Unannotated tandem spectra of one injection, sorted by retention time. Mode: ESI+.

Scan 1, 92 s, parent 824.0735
203.052/999; 644.010/413; 645.022/101; 204.055/100; 622.034/62; 201.073/51

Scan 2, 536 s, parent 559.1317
559.134/999; 357.072/104; 358.070/60; 225.049/52; 223.063/47; 287.006/42; 300.068/41; 355.069/41; 356.075/41; 299.063/39

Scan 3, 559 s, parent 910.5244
305.980/999; 910.524/332; 306.983/174; 307.981/49; 605.546/37; 908.536/28; 810.588/26; 303.993/22

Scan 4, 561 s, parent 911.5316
305.981/999; 911.528/259; 306.981/134; 303.992/53; 289.980/46; 184.072/40; 908.532/37; 307.986/30; 504.344/27; 810.604/27

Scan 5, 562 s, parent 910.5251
305.980/999; 910.523/360; 306.981/178; 307.988/49; 303.983/32; 104.108/25; 146.985/24; 908.497/23; 810.589/22

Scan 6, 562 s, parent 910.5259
305.979/999; 910.522/447; 306.981/228; 605.550/61; 307.982/40; 104.106/39; 146.979/34; 810.603/29; 303.987/26; 908.543/26

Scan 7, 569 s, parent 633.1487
633.151/999; 357.069/147; 355.067/99; 223.063/83; 356.067/63; 301.059/59; 225.058/58; 299.064/57; 287.006/42; 371.103/40

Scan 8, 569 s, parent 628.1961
355.070/999; 223.063/545; 299.061/508; 285.010/318; 356.070/282; 371.102/252; 225.043/246; 359.029/198; 357.066/178; 266.999/136

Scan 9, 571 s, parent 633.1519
633.150/999; 357.070/197; 223.061/154; 356.071/106; 300.063/89; 299.062/84; 301.061/79; 358.067/79; 355.070/78; 224.061/55

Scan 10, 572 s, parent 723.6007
723.601/999; 184.074/27

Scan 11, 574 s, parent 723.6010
723.601/999; 184.076/6

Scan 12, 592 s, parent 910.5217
305.980/999; 910.523/585; 306.983/206; 303.989/48; 284.001/43; 307.979/35; 908.537/27; 289.985/25; 203.049/23

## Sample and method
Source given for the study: food metagenome
Mass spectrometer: maXis
Sample: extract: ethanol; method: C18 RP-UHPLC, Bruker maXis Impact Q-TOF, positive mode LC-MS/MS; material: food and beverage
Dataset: Global Foodomics dataset 3500
MassIVE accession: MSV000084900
